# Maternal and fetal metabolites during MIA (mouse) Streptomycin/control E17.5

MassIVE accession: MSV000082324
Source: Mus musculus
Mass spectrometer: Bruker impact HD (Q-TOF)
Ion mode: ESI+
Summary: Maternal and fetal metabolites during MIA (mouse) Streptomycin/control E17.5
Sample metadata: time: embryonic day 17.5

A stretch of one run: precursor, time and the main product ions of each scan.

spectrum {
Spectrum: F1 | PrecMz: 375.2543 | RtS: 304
375.249 (rel. 100.00)
268.146 (rel. 9.56)
282.899 (rel. 9.56)
194.096 (rel. 8.98)
235.982 (rel. 8.12)
329.919 (rel. 7.24)
134.066 (rel. 6.96)
195.104 (rel. 6.96)
245.956 (rel. 6.96)
146.993 (rel. 6.67)
349.871 (rel. 6.67)
357.158 (rel. 6.09)
292.925 (rel. 5.51)
305.962 (rel. 5.22)
307.994 (rel. 5.22)
313.005 (rel. 5.22)
359.203 (rel. 5.22)
258.941 (rel. 4.93)
}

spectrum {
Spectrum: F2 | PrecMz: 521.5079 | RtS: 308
184.074 (rel. 100.00)
104.105 (rel. 24.87)
125.000 (rel. 12.21)
341.304 (rel. 6.81)
507.494 (rel. 5.85)
506.351 (rel. 4.66)
}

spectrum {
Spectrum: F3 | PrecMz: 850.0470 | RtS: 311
808.002 (rel. 100.00)
808.995 (rel. 30.49)
807.878 (rel. 10.16)
81.074 (rel. 9.63)
675.984 (rel. 8.83)
300.837 (rel. 8.56)
688.272 (rel. 8.56)
350.054 (rel. 8.29)
661.180 (rel. 8.02)
285.040 (rel. 7.49)
357.909 (rel. 7.49)
561.062 (rel. 7.49)
563.761 (rel. 7.49)
308.913 (rel. 7.22)
187.109 (rel. 6.95)
357.936 (rel. 6.95)
367.330 (rel. 6.95)
513.930 (rel. 6.95)
}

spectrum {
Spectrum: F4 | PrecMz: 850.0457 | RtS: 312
808.003 (rel. 100.00)
850.038 (rel. 33.98)
809.005 (rel. 26.64)
563.965 (rel. 14.73)
548.109 (rel. 10.77)
676.977 (rel. 9.91)
806.803 (rel. 9.63)
208.182 (rel. 9.35)
825.998 (rel. 9.35)
451.954 (rel. 9.06)
689.744 (rel. 8.78)
597.964 (rel. 8.50)
675.976 (rel. 8.50)
227.927 (rel. 8.22)
246.927 (rel. 8.22)
453.940 (rel. 8.22)
704.921 (rel. 8.22)
494.972 (rel. 7.65)
}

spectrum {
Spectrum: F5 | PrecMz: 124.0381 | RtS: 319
124.039 (rel. 100.00)
119.024 (rel. 14.47)
113.037 (rel. 11.49)
99.949 (rel. 6.81)
}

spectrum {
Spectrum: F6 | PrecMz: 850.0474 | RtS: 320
807.998 (rel. 100.00)
850.054 (rel. 23.11)
809.008 (rel. 14.00)
344.976 (rel. 8.45)
590.856 (rel. 7.56)
451.976 (rel. 7.33)
776.801 (rel. 6.89)
810.047 (rel. 6.67)
257.952 (rel. 6.22)
792.831 (rel. 6.22)
175.983 (rel. 6.00)
209.999 (rel. 6.00)
571.842 (rel. 6.00)
675.954 (rel. 6.00)
759.303 (rel. 6.00)
811.451 (rel. 6.00)
425.020 (rel. 5.78)
394.102 (rel. 5.55)
}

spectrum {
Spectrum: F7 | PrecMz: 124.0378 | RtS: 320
124.039 (rel. 100.00)
124.088 (rel. 42.11)
123.053 (rel. 12.28)
123.090 (rel. 6.43)
}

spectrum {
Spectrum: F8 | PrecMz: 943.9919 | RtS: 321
943.990 (rel. 100.00)
537.863 (rel. 15.77)
472.966 (rel. 15.32)
204.102 (rel. 13.51)
802.606 (rel. 13.51)
341.417 (rel. 13.06)
500.892 (rel. 12.61)
581.829 (rel. 12.16)
827.809 (rel. 12.16)
216.100 (rel. 11.71)
369.167 (rel. 11.71)
305.053 (rel. 11.26)
80.947 (rel. 10.81)
427.940 (rel. 10.81)
505.018 (rel. 10.81)
528.705 (rel. 10.81)
731.105 (rel. 10.81)
784.026 (rel. 10.81)
}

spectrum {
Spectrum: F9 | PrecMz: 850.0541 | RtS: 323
807.992 (rel. 100.00)
850.057 (rel. 46.97)
319.931 (rel. 29.76)
332.988 (rel. 20.94)
760.890 (rel. 18.60)
360.942 (rel. 17.68)
472.959 (rel. 15.81)
543.946 (rel. 14.88)
637.364 (rel. 14.88)
481.012 (rel. 13.49)
771.563 (rel. 13.49)
175.988 (rel. 12.56)
328.822 (rel. 12.56)
404.906 (rel. 12.56)
551.979 (rel. 12.56)
694.406 (rel. 12.56)
412.908 (rel. 12.09)
299.274 (rel. 11.63)
}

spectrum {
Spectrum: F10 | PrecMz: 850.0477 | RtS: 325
808.005 (rel. 100.00)
850.052 (rel. 34.77)
675.989 (rel. 22.17)
809.017 (rel. 13.35)
171.113 (rel. 8.81)
451.886 (rel. 8.56)
247.005 (rel. 8.06)
664.729 (rel. 7.81)
296.905 (rel. 7.56)
790.472 (rel. 7.56)
259.947 (rel. 7.06)
484.789 (rel. 7.06)
504.693 (rel. 7.06)
808.198 (rel. 6.80)
243.954 (rel. 6.55)
261.108 (rel. 6.55)
476.164 (rel. 6.55)
524.971 (rel. 6.55)
}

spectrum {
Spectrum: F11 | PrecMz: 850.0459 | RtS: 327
807.999 (rel. 100.00)
850.034 (rel. 31.86)
809.001 (rel. 24.17)
624.413 (rel. 13.92)
397.905 (rel. 12.45)
767.272 (rel. 12.45)
808.402 (rel. 12.45)
726.208 (rel. 12.08)
604.928 (rel. 11.35)
790.108 (rel. 10.62)
516.847 (rel. 10.25)
431.935 (rel. 9.89)
592.795 (rel. 9.89)
652.191 (rel. 9.89)
702.727 (rel. 9.89)
642.962 (rel. 9.52)
643.220 (rel. 9.52)
826.993 (rel. 9.52)
}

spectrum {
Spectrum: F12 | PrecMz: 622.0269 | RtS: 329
622.032 (rel. 100.00)
540.007 (rel. 16.54)
245.936 (rel. 11.45)
247.931 (rel. 11.19)
313.941 (rel. 10.94)
349.909 (rel. 9.16)
482.685 (rel. 8.91)
559.201 (rel. 8.14)
567.368 (rel. 7.89)
331.964 (rel. 7.64)
307.964 (rel. 7.12)
388.882 (rel. 7.12)
210.915 (rel. 6.87)
315.156 (rel. 6.87)
442.958 (rel. 6.87)
450.021 (rel. 6.87)
558.939 (rel. 6.87)
318.998 (rel. 6.62)
}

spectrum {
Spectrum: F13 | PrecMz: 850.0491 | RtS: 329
807.997 (rel. 100.00)
850.041 (rel. 28.15)
699.158 (rel. 10.24)
675.990 (rel. 9.77)
319.930 (rel. 8.37)
225.938 (rel. 7.21)
646.231 (rel. 7.21)
804.508 (rel. 7.21)
809.016 (rel. 6.74)
420.901 (rel. 6.51)
245.017 (rel. 6.28)
197.122 (rel. 6.05)
433.093 (rel. 5.81)
798.276 (rel. 5.81)
813.358 (rel. 5.58)
227.927 (rel. 5.35)
804.158 (rel. 5.35)
825.035 (rel. 5.35)
}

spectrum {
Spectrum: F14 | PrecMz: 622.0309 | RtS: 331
622.028 (rel. 100.00)
477.985 (rel. 20.39)
539.993 (rel. 15.64)
619.437 (rel. 13.12)
620.368 (rel. 13.12)
429.376 (rel. 11.45)
331.955 (rel. 10.89)
232.924 (rel. 10.33)
274.933 (rel. 10.06)
496.822 (rel. 9.50)
312.924 (rel. 9.22)
521.639 (rel. 9.22)
537.540 (rel. 8.94)
584.027 (rel. 8.94)
182.966 (rel. 8.66)
619.372 (rel. 8.66)
473.994 (rel. 8.10)
394.925 (rel. 7.82)
}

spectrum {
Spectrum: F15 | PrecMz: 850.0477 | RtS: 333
808.007 (rel. 100.00)
809.006 (rel. 23.57)
675.979 (rel. 16.50)
850.050 (rel. 15.15)
329.984 (rel. 10.77)
336.080 (rel. 9.77)
154.986 (rel. 9.43)
582.906 (rel. 9.43)
563.954 (rel. 9.09)
837.492 (rel. 9.09)
266.927 (rel. 8.75)
451.953 (rel. 8.75)
610.874 (rel. 8.75)
777.739 (rel. 8.75)
203.063 (rel. 8.42)
432.952 (rel. 8.42)
306.964 (rel. 8.08)
328.966 (rel. 8.08)
}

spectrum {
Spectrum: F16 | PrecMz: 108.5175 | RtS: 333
98.511 (rel. 100.00)
108.519 (rel. 22.69)
87.004 (rel. 20.07)
96.010 (rel. 14.83)
97.514 (rel. 9.31)
99.509 (rel. 7.85)
}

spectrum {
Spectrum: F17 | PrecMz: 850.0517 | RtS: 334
807.998 (rel. 100.00)
809.006 (rel. 27.61)
675.981 (rel. 19.86)
785.700 (rel. 14.14)
807.907 (rel. 13.13)
748.761 (rel. 11.45)
84.032 (rel. 10.77)
299.933 (rel. 10.77)
359.192 (rel. 10.77)
748.882 (rel. 10.44)
493.963 (rel. 9.43)
549.324 (rel. 9.43)
676.970 (rel. 9.43)
717.620 (rel. 9.43)
763.115 (rel. 9.43)
514.977 (rel. 8.75)
214.016 (rel. 8.42)
233.975 (rel. 8.08)
}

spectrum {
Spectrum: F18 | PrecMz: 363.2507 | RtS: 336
363.250 (rel. 100.00)
338.228 (rel. 14.66)
303.026 (rel. 11.72)
320.882 (rel. 10.75)
314.933 (rel. 9.77)
227.867 (rel. 9.45)
238.823 (rel. 9.12)
339.042 (rel. 8.80)
202.978 (rel. 8.47)
248.889 (rel. 8.47)
302.167 (rel. 8.14)
194.838 (rel. 7.49)
251.088 (rel. 7.49)
352.652 (rel. 7.49)
343.235 (rel. 7.17)
204.901 (rel. 6.84)
288.927 (rel. 6.19)
333.249 (rel. 6.19)
}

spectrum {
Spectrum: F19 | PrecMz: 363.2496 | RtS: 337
363.252 (rel. 100.00)
361.239 (rel. 14.37)
294.927 (rel. 9.48)
172.955 (rel. 9.17)
190.964 (rel. 8.56)
304.208 (rel. 8.56)
316.792 (rel. 8.26)
356.870 (rel. 8.26)
80.946 (rel. 7.65)
237.067 (rel. 7.65)
276.937 (rel. 7.65)
347.311 (rel. 7.03)
191.961 (rel. 6.73)
213.044 (rel. 6.42)
297.800 (rel. 5.51)
322.928 (rel. 5.51)
357.224 (rel. 5.51)
214.954 (rel. 5.20)
}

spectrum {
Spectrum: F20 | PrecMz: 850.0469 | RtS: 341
808.000 (rel. 100.00)
809.008 (rel. 25.83)
850.039 (rel. 19.82)
301.792 (rel. 18.62)
567.348 (rel. 14.11)
675.986 (rel. 13.82)
609.147 (rel. 12.01)
212.922 (rel. 11.41)
724.399 (rel. 9.31)
761.101 (rel. 9.31)
484.868 (rel. 9.01)
196.112 (rel. 8.71)
600.228 (rel. 8.71)
319.813 (rel. 8.41)
205.002 (rel. 8.11)
345.957 (rel. 8.11)
384.914 (rel. 7.81)
503.955 (rel. 7.81)
}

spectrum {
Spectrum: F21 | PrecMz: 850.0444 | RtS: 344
807.994 (rel. 100.00)
850.053 (rel. 30.42)
809.002 (rel. 23.07)
543.965 (rel. 17.83)
622.814 (rel. 17.83)
319.940 (rel. 16.43)
675.989 (rel. 13.99)
785.066 (rel. 13.64)
458.199 (rel. 11.89)
504.014 (rel. 11.19)
447.064 (rel. 10.14)
286.925 (rel. 9.79)
560.061 (rel. 9.79)
543.937 (rel. 9.44)
765.784 (rel. 9.44)
361.932 (rel. 9.09)
398.989 (rel. 9.09)
654.447 (rel. 9.09)
}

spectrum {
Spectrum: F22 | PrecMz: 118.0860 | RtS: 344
118.086 (rel. 100.00)
94.945 (rel. 8.80)
}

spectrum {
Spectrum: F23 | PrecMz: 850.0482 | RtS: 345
807.997 (rel. 100.00)
850.040 (rel. 46.97)
227.919 (rel. 10.71)
809.002 (rel. 10.44)
676.960 (rel. 9.34)
248.046 (rel. 8.79)
338.090 (rel. 8.79)
563.960 (rel. 8.51)
650.551 (rel. 8.24)
814.892 (rel. 8.24)
584.951 (rel. 7.97)
313.946 (rel. 7.69)
504.825 (rel. 7.69)
319.933 (rel. 7.42)
718.842 (rel. 7.42)
542.191 (rel. 7.14)
811.295 (rel. 7.14)
477.323 (rel. 6.87)
}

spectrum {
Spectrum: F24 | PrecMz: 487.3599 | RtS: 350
487.360 (rel. 100.00)
445.455 (rel. 7.26)
435.063 (rel. 5.81)
211.973 (rel. 5.63)
229.003 (rel. 5.08)
186.997 (rel. 4.90)
422.957 (rel. 4.90)
392.975 (rel. 4.72)
248.953 (rel. 4.35)
424.881 (rel. 4.35)
211.199 (rel. 4.17)
428.448 (rel. 4.17)
467.451 (rel. 4.17)
208.933 (rel. 3.99)
361.205 (rel. 3.99)
270.872 (rel. 3.81)
316.089 (rel. 3.81)
355.102 (rel. 3.81)
}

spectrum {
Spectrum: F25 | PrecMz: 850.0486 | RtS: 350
807.992 (rel. 100.00)
808.998 (rel. 27.03)
794.362 (rel. 20.57)
850.049 (rel. 20.57)
568.875 (rel. 14.92)
514.927 (rel. 14.51)
808.960 (rel. 14.51)
675.976 (rel. 14.11)
254.971 (rel. 13.71)
246.919 (rel. 12.50)
809.625 (rel. 12.50)
242.014 (rel. 12.10)
322.375 (rel. 12.10)
584.069 (rel. 11.69)
232.916 (rel. 11.29)
536.260 (rel. 11.29)
617.808 (rel. 11.29)
299.929 (rel. 10.89)
}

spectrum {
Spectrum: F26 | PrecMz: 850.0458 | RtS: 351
808.001 (rel. 100.00)
807.897 (rel. 14.18)
809.028 (rel. 11.44)
563.958 (rel. 10.20)
675.979 (rel. 9.45)
198.957 (rel. 9.20)
745.019 (rel. 9.20)
808.999 (rel. 9.20)
663.950 (rel. 8.70)
731.682 (rel. 8.46)
694.977 (rel. 7.96)
391.935 (rel. 7.71)
574.050 (rel. 7.71)
389.940 (rel. 7.21)
383.933 (rel. 6.22)
530.261 (rel. 5.97)
722.849 (rel. 5.97)
750.916 (rel. 5.97)
}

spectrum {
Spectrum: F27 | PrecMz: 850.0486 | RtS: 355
807.996 (rel. 100.00)
850.050 (rel. 25.15)
809.023 (rel. 16.47)
655.957 (rel. 15.27)
503.143 (rel. 14.37)
431.952 (rel. 12.57)
698.357 (rel. 10.48)
441.881 (rel. 10.18)
362.178 (rel. 9.88)
391.939 (rel. 9.88)
337.778 (rel. 8.98)
693.993 (rel. 8.98)
184.083 (rel. 8.69)
402.804 (rel. 8.39)
534.846 (rel. 8.08)
433.950 (rel. 7.78)
472.725 (rel. 7.78)
563.818 (rel. 7.78)
}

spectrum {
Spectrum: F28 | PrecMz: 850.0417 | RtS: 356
807.996 (rel. 100.00)
850.048 (rel. 27.73)
808.999 (rel. 15.00)
675.969 (rel. 13.18)
563.967 (rel. 8.86)
655.986 (rel. 8.86)
264.896 (rel. 8.18)
810.012 (rel. 8.18)
679.902 (rel. 7.73)
786.407 (rel. 7.73)
695.993 (rel. 7.28)
765.049 (rel. 7.28)
481.012 (rel. 7.04)
245.935 (rel. 6.82)
521.039 (rel. 6.82)
304.937 (rel. 6.59)
793.993 (rel. 6.59)
544.966 (rel. 6.37)
}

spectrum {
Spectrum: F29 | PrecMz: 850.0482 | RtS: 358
807.999 (rel. 100.00)
850.055 (rel. 55.52)
809.005 (rel. 22.72)
431.947 (rel. 17.35)
807.923 (rel. 15.77)
547.288 (rel. 12.94)
783.515 (rel. 12.30)
584.846 (rel. 11.99)
693.988 (rel. 11.67)
752.206 (rel. 11.67)
459.911 (rel. 11.36)
675.972 (rel. 11.36)
135.004 (rel. 10.72)
247.935 (rel. 10.72)
362.431 (rel. 10.41)
598.997 (rel. 10.41)
367.927 (rel. 10.10)
605.143 (rel. 10.10)
}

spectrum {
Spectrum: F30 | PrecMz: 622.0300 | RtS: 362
622.031 (rel. 100.00)
413.982 (rel. 11.42)
540.004 (rel. 10.25)
410.960 (rel. 9.33)
477.988 (rel. 8.16)
573.357 (rel. 7.92)
289.801 (rel. 7.69)
582.004 (rel. 7.46)
331.950 (rel. 7.23)
303.998 (rel. 6.99)
317.002 (rel. 6.52)
344.264 (rel. 6.52)
204.965 (rel. 6.29)
415.978 (rel. 6.29)
456.004 (rel. 6.29)
564.450 (rel. 6.06)
249.878 (rel. 5.83)
505.861 (rel. 5.83)
}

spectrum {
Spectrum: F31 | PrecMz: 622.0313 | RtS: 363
622.033 (rel. 100.00)
329.402 (rel. 15.54)
287.944 (rel. 12.43)
331.955 (rel. 12.43)
314.963 (rel. 10.17)
179.059 (rel. 9.61)
236.969 (rel. 8.76)
351.953 (rel. 8.76)
481.514 (rel. 8.76)
261.015 (rel. 7.91)
402.851 (rel. 7.91)
428.227 (rel. 7.91)
583.411 (rel. 7.63)
285.840 (rel. 7.34)
349.961 (rel. 7.34)
351.318 (rel. 7.34)
165.940 (rel. 7.06)
264.936 (rel. 7.06)
}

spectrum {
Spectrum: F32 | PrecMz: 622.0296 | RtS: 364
622.029 (rel. 100.00)
619.367 (rel. 12.31)
290.922 (rel. 11.30)
331.954 (rel. 9.80)
193.158 (rel. 9.05)
229.926 (rel. 8.80)
401.446 (rel. 8.54)
292.939 (rel. 8.29)
204.957 (rel. 8.04)
392.749 (rel. 8.04)
496.001 (rel. 8.04)
230.948 (rel. 7.79)
593.846 (rel. 7.54)
426.454 (rel. 7.29)
616.464 (rel. 7.29)
252.933 (rel. 7.04)
477.982 (rel. 7.04)
609.984 (rel. 7.04)
}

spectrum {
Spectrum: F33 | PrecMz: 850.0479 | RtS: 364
807.998 (rel. 100.00)
87.042 (rel. 30.57)
675.996 (rel. 24.60)
444.732 (rel. 14.69)
762.931 (rel. 13.89)
360.978 (rel. 12.70)
572.782 (rel. 12.70)
499.379 (rel. 12.30)
254.975 (rel. 11.90)
575.347 (rel. 11.90)
744.499 (rel. 11.11)
247.930 (rel. 10.71)
123.052 (rel. 10.31)
440.860 (rel. 10.31)
563.868 (rel. 10.31)
445.859 (rel. 9.92)
117.091 (rel. 9.52)
290.947 (rel. 9.52)
}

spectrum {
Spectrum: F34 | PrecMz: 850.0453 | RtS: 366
808.006 (rel. 100.00)
850.057 (rel. 43.99)
809.009 (rel. 36.01)
675.976 (rel. 21.09)
245.933 (rel. 17.82)
846.576 (rel. 16.72)
132.025 (rel. 11.64)
643.720 (rel. 11.27)
664.502 (rel. 11.27)
316.910 (rel. 10.91)
236.958 (rel. 10.55)
320.916 (rel. 10.55)
411.937 (rel. 10.18)
462.381 (rel. 10.18)
297.989 (rel. 9.82)
175.984 (rel. 9.45)
583.982 (rel. 9.45)
620.912 (rel. 9.45)
}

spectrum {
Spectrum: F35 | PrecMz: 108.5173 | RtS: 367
98.511 (rel. 100.00)
108.518 (rel. 39.48)
99.515 (rel. 31.76)
87.004 (rel. 23.60)
97.513 (rel. 12.45)
99.996 (rel. 5.15)
}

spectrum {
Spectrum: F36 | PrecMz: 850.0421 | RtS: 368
807.993 (rel. 100.00)
850.043 (rel. 36.94)
809.018 (rel. 14.55)
675.969 (rel. 12.94)
337.952 (rel. 11.32)
317.942 (rel. 10.78)
563.967 (rel. 9.16)
807.823 (rel. 8.62)
745.776 (rel. 7.82)
847.590 (rel. 7.55)
172.996 (rel. 7.28)
578.450 (rel. 7.28)
375.811 (rel. 7.01)
408.995 (rel. 7.01)
431.953 (rel. 7.01)
518.678 (rel. 7.01)
592.834 (rel. 7.01)
833.186 (rel. 7.01)
}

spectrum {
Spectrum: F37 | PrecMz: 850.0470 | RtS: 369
808.003 (rel. 100.00)
809.015 (rel. 20.07)
807.895 (rel. 14.38)
808.955 (rel. 14.05)
847.594 (rel. 10.70)
462.898 (rel. 10.03)
650.574 (rel. 9.70)
521.961 (rel. 9.36)
655.960 (rel. 9.36)
185.944 (rel. 9.03)
609.802 (rel. 9.03)
245.931 (rel. 8.70)
563.961 (rel. 8.70)
750.791 (rel. 8.70)
212.914 (rel. 8.36)
761.390 (rel. 8.36)
268.854 (rel. 8.03)
667.804 (rel. 8.03)
}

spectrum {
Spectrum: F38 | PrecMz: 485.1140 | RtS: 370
485.111 (rel. 100.00)
440.870 (rel. 13.09)
456.815 (rel. 12.08)
440.985 (rel. 11.41)
482.781 (rel. 11.41)
454.957 (rel. 10.74)
282.901 (rel. 9.73)
473.474 (rel. 9.39)
385.874 (rel. 8.72)
448.816 (rel. 8.39)
118.084 (rel. 8.06)
124.036 (rel. 8.06)
192.968 (rel. 8.06)
297.075 (rel. 8.06)
423.094 (rel. 8.06)
236.975 (rel. 7.72)
436.531 (rel. 7.72)
447.001 (rel. 7.72)
}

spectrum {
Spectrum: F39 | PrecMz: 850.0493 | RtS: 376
807.997 (rel. 100.00)
850.041 (rel. 35.74)
364.893 (rel. 19.75)
807.917 (rel. 18.51)
809.001 (rel. 13.50)
743.621 (rel. 9.00)
319.931 (rel. 8.25)
244.098 (rel. 8.00)
285.124 (rel. 7.50)
675.973 (rel. 7.00)
87.045 (rel. 6.75)
772.832 (rel. 6.75)
378.881 (rel. 6.50)
543.934 (rel. 6.50)
529.635 (rel. 6.25)
275.959 (rel. 6.00)
654.845 (rel. 6.00)
522.774 (rel. 5.75)
}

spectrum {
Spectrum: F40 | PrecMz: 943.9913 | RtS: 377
943.986 (rel. 100.00)
339.289 (rel. 22.71)
296.932 (rel. 22.22)
899.999 (rel. 16.43)
649.833 (rel. 15.94)
335.739 (rel. 13.05)
472.058 (rel. 13.05)
341.118 (rel. 12.56)
418.892 (rel. 12.56)
867.567 (rel. 12.56)
338.955 (rel. 11.60)
751.212 (rel. 11.60)
568.105 (rel. 11.11)
658.260 (rel. 11.11)
725.560 (rel. 11.11)
83.025 (rel. 10.63)
466.417 (rel. 10.14)
897.085 (rel. 10.14)
}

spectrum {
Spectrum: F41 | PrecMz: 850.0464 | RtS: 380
807.997 (rel. 100.00)
850.054 (rel. 51.27)
809.017 (rel. 25.63)
245.937 (rel. 14.43)
756.503 (rel. 14.43)
807.883 (rel. 13.15)
237.004 (rel. 12.18)
218.125 (rel. 11.54)
779.843 (rel. 11.22)
473.962 (rel. 10.58)
453.977 (rel. 10.25)
541.961 (rel. 10.25)
389.813 (rel. 9.94)
697.907 (rel. 9.61)
657.442 (rel. 8.97)
169.003 (rel. 8.65)
683.869 (rel. 8.65)
807.758 (rel. 8.65)
}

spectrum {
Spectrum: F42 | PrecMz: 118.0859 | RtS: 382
118.086 (rel. 100.00)
76.933 (rel. 8.07)
}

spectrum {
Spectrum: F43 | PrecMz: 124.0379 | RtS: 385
124.037 (rel. 100.00)
116.971 (rel. 15.89)
94.901 (rel. 10.47)
100.031 (rel. 5.43)
}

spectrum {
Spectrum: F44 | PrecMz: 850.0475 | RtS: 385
807.997 (rel. 100.00)
808.999 (rel. 15.33)
807.917 (rel. 14.36)
693.989 (rel. 9.49)
470.079 (rel. 9.25)
503.953 (rel. 8.76)
117.059 (rel. 8.27)
472.810 (rel. 8.03)
250.949 (rel. 7.79)
807.320 (rel. 7.54)
244.949 (rel. 7.30)
319.916 (rel. 7.06)
411.940 (rel. 6.81)
677.176 (rel. 6.81)
806.778 (rel. 6.81)
232.966 (rel. 6.08)
420.792 (rel. 6.08)
448.155 (rel. 6.08)
}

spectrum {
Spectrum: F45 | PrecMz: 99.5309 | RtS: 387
97.009 (rel. 100.00)
96.007 (rel. 30.91)
88.004 (rel. 30.00)
97.031 (rel. 28.17)
79.016 (rel. 25.46)
88.022 (rel. 25.46)
}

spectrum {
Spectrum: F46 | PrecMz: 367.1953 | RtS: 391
367.198 (rel. 100.00)
346.974 (rel. 12.38)
358.055 (rel. 10.47)
135.007 (rel. 10.16)
335.980 (rel. 10.16)
245.085 (rel. 9.20)
338.976 (rel. 8.25)
365.134 (rel. 7.62)
283.008 (rel. 7.30)
246.965 (rel. 6.98)
149.061 (rel. 6.67)
193.052 (rel. 6.67)
351.227 (rel. 6.67)
98.976 (rel. 6.35)
150.976 (rel. 6.35)
169.142 (rel. 6.35)
277.836 (rel. 6.35)
322.992 (rel. 6.03)
}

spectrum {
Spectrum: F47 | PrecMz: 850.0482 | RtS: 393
807.995 (rel. 100.00)
809.005 (rel. 29.30)
850.040 (rel. 28.03)
675.983 (rel. 15.60)
640.984 (rel. 14.01)
339.941 (rel. 10.83)
406.924 (rel. 10.51)
118.964 (rel. 9.55)
165.030 (rel. 9.55)
396.767 (rel. 9.55)
787.334 (rel. 9.23)
482.694 (rel. 8.92)
808.902 (rel. 8.92)
535.898 (rel. 8.60)
395.045 (rel. 8.28)
604.367 (rel. 8.28)
236.882 (rel. 7.96)
288.006 (rel. 7.96)
}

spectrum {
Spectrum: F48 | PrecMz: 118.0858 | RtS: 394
118.085 (rel. 100.00)
76.933 (rel. 5.94)
}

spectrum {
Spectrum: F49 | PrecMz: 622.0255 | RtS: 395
622.031 (rel. 100.00)
619.368 (rel. 20.51)
351.963 (rel. 16.97)
525.401 (rel. 13.42)
560.958 (rel. 10.63)
540.519 (rel. 9.11)
331.944 (rel. 8.86)
540.012 (rel. 8.86)
546.390 (rel. 8.61)
455.719 (rel. 7.59)
284.999 (rel. 7.09)
302.347 (rel. 6.84)
477.003 (rel. 6.84)
593.511 (rel. 6.84)
619.424 (rel. 6.84)
429.249 (rel. 6.58)
456.944 (rel. 6.58)
596.043 (rel. 6.58)
}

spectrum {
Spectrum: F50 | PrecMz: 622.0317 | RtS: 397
622.030 (rel. 100.00)
620.365 (rel. 10.67)
204.978 (rel. 10.40)
457.030 (rel. 9.60)
539.996 (rel. 9.60)
295.953 (rel. 9.06)
480.265 (rel. 9.06)
333.945 (rel. 8.80)
334.033 (rel. 8.53)
620.314 (rel. 8.53)
478.000 (rel. 8.26)
438.995 (rel. 8.00)
156.071 (rel. 7.46)
461.177 (rel. 7.46)
531.417 (rel. 7.20)
270.930 (rel. 6.93)
499.166 (rel. 6.93)
202.980 (rel. 6.67)
}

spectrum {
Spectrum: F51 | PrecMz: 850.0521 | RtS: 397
808.000 (rel. 100.00)
850.064 (rel. 20.81)
808.997 (rel. 19.19)
675.977 (rel. 12.71)
761.209 (rel. 12.43)
331.844 (rel. 11.62)
480.945 (rel. 9.73)
656.978 (rel. 8.38)
808.939 (rel. 8.11)
220.807 (rel. 7.57)
549.023 (rel. 7.57)
740.971 (rel. 7.57)
451.947 (rel. 7.30)
342.187 (rel. 7.03)
471.967 (rel. 7.03)
543.953 (rel. 7.03)
807.885 (rel. 7.03)
664.820 (rel. 6.76)
}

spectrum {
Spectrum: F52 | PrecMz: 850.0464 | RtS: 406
808.001 (rel. 100.00)
850.042 (rel. 59.18)
675.982 (rel. 15.83)
809.010 (rel. 13.89)
434.956 (rel. 10.55)
245.941 (rel. 8.89)
746.568 (rel. 8.89)
691.749 (rel. 8.61)
439.204 (rel. 8.33)
655.972 (rel. 8.33)
610.985 (rel. 8.06)
357.952 (rel. 7.50)
577.089 (rel. 7.50)
151.978 (rel. 7.22)
153.992 (rel. 7.22)
499.573 (rel. 7.22)
566.927 (rel. 7.22)
817.575 (rel. 7.22)
}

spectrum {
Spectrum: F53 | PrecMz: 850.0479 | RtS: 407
808.000 (rel. 100.00)
675.975 (rel. 14.67)
850.053 (rel. 13.77)
809.016 (rel. 11.06)
807.910 (rel. 8.58)
319.929 (rel. 8.12)
397.884 (rel. 8.12)
449.960 (rel. 7.22)
249.126 (rel. 7.00)
321.832 (rel. 6.77)
233.900 (rel. 6.55)
357.958 (rel. 6.55)
342.789 (rel. 6.32)
554.991 (rel. 6.09)
825.271 (rel. 6.09)
279.225 (rel. 5.87)
808.932 (rel. 5.87)
439.878 (rel. 5.64)
}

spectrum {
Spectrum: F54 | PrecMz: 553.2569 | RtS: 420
553.256 (rel. 100.00)
536.991 (rel. 29.32)
536.962 (rel. 20.68)
527.980 (rel. 19.54)
531.953 (rel. 16.16)
528.199 (rel. 15.42)
509.846 (rel. 14.28)
528.014 (rel. 13.54)
136.933 (rel. 13.16)
115.965 (rel. 12.41)
286.851 (rel. 12.03)
488.833 (rel. 11.65)
492.878 (rel. 10.90)
117.959 (rel. 9.77)
220.852 (rel. 9.77)
328.879 (rel. 9.77)
383.134 (rel. 9.77)
158.126 (rel. 9.40)
}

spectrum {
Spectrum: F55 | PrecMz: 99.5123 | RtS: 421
97.010 (rel. 100.00)
88.005 (rel. 42.07)
79.021 (rel. 34.13)
97.033 (rel. 31.74)
}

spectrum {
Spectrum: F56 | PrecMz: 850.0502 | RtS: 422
807.992 (rel. 100.00)
850.039 (rel. 67.19)
808.992 (rel. 38.38)
675.966 (rel. 30.30)
135.002 (rel. 16.66)
451.962 (rel. 16.66)
807.776 (rel. 16.66)
766.532 (rel. 15.66)
131.000 (rel. 14.14)
551.702 (rel. 14.14)
245.934 (rel. 13.64)
441.990 (rel. 13.64)
241.946 (rel. 13.13)
420.888 (rel. 13.13)
553.246 (rel. 13.13)
828.192 (rel. 13.13)
483.302 (rel. 12.62)
522.349 (rel. 12.62)
}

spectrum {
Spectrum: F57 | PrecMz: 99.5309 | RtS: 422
98.006 (rel. 100.00)
97.009 (rel. 81.10)
96.009 (rel. 72.95)
92.943 (rel. 32.42)
}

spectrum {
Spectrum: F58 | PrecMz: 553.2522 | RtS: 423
553.257 (rel. 100.00)
536.992 (rel. 25.81)
519.021 (rel. 19.18)
182.081 (rel. 13.01)
419.179 (rel. 12.78)
527.972 (rel. 11.65)
529.979 (rel. 10.50)
118.884 (rel. 9.36)
468.190 (rel. 9.36)
529.003 (rel. 7.31)
323.257 (rel. 7.08)
527.002 (rel. 6.85)
82.946 (rel. 6.39)
384.878 (rel. 6.39)
172.957 (rel. 6.16)
347.751 (rel. 6.16)
320.907 (rel. 5.94)
528.504 (rel. 5.94)
}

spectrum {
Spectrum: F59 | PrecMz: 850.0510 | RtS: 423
808.003 (rel. 100.00)
802.054 (rel. 9.51)
809.013 (rel. 9.51)
230.926 (rel. 9.20)
635.948 (rel. 9.20)
576.900 (rel. 8.89)
846.592 (rel. 8.89)
254.979 (rel. 8.59)
695.988 (rel. 8.59)
813.070 (rel. 8.59)
234.971 (rel. 8.28)
553.252 (rel. 8.28)
507.917 (rel. 7.98)
569.219 (rel. 7.67)
791.036 (rel. 7.67)
346.978 (rel. 7.36)
611.635 (rel. 7.36)
679.204 (rel. 7.36)
}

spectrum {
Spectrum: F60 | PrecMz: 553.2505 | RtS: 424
553.259 (rel. 100.00)
539.495 (rel. 23.47)
528.490 (rel. 18.37)
528.017 (rel. 17.00)
540.498 (rel. 16.32)
115.964 (rel. 15.31)
529.496 (rel. 14.97)
528.987 (rel. 12.24)
438.806 (rel. 11.90)
232.821 (rel. 11.57)
378.206 (rel. 11.57)
394.875 (rel. 11.22)
234.980 (rel. 10.21)
487.183 (rel. 9.86)
396.916 (rel. 9.52)
485.529 (rel. 9.52)
536.990 (rel. 9.52)
291.935 (rel. 9.19)
}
